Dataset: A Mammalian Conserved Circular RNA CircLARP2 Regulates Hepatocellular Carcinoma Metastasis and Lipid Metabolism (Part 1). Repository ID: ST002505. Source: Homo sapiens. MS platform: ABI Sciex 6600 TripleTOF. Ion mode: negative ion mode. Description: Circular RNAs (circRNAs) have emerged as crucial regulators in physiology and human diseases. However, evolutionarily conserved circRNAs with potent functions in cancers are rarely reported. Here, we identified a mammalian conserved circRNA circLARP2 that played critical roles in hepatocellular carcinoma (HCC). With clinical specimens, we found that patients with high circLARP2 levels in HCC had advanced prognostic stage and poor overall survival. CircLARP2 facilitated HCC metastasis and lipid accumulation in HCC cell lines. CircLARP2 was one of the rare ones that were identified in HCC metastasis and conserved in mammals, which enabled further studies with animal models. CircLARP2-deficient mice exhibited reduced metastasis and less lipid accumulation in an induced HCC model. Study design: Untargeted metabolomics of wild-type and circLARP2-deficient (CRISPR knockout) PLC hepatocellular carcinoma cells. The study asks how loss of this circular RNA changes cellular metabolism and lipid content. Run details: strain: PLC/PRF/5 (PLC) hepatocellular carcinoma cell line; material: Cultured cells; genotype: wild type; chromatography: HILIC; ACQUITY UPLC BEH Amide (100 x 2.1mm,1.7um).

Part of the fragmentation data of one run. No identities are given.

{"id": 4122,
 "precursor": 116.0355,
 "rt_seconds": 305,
 "peak_list": [[74.023, 1000]]}

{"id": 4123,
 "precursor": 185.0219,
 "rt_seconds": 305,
 "peak_list": [[78.961, 1000], [110.985, 269]]}

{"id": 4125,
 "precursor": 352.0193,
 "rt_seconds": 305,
 "peak_list": [[59.015, 107], [78.958, 214], [110.982, 448], [128.029, 160], [128.039, 214], [152.992, 107], [185.022, 1000], [210.029, 107]]}

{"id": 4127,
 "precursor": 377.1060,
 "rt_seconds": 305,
 "peak_list": [[59.017, 41], [89.027, 41], [110.072, 41], [128.034, 1000], [146.071, 55], [182.094, 69], [226.079, 286], [279.067, 41]]}

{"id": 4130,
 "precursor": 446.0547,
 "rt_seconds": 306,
 "peak_list": [[128.036, 1000], [279.060, 500]]}

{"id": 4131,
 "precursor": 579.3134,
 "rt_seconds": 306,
 "peak_list": [[88.040, 46], [115.077, 46], [128.037, 430], [140.070, 46], [279.060, 502], [353.052, 46], [353.065, 91], [353.081, 46], [391.024, 46], [421.060, 46], [428.285, 474], [429.291, 91], [450.262, 1000], [451.258, 46], [520.064, 46], [579.306, 91]]}

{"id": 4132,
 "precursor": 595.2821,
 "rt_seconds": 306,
 "peak_list": [[88.037, 81], [128.031, 162], [210.029, 81], [223.156, 81], [279.060, 501], [279.079, 81], [280.063, 81], [284.044, 81], [295.023, 81], [331.090, 162], [338.996, 81], [353.071, 81], [355.064, 162], [369.055, 162], [428.279, 1000], [429.265, 81], [437.065, 81], [450.264, 324], [450.282, 243], [466.236, 81], [536.047, 162], [579.218, 81], [579.278, 81], [579.312, 81]]}

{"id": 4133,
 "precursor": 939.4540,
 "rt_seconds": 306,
 "peak_list": [[128.036, 87], [279.053, 173], [279.067, 173], [369.068, 87], [428.256, 87], [428.282, 346], [450.267, 173], [680.310, 87], [710.338, 87], [751.375, 87], [781.392, 87], [879.399, 87], [891.436, 173], [903.416, 87], [907.378, 173], [907.403, 173], [907.429, 87], [908.411, 87], [909.449, 1000], [910.411, 173], [910.462, 173], [921.365, 87], [921.416, 431], [921.468, 173], [922.436, 87]]}

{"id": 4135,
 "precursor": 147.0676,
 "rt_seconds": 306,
 "peak_list": [[43.042, 500], [58.032, 500], [74.029, 1000], [85.049, 500], [99.030, 1000]]}

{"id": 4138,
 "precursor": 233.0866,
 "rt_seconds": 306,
 "peak_list": [[59.013, 99], [147.070, 1000]]}

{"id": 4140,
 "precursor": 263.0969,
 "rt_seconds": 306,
 "peak_list": [[147.067, 1000]]}

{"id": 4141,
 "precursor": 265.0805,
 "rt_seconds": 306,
 "peak_list": [[128.036, 1000], [147.067, 532]]}
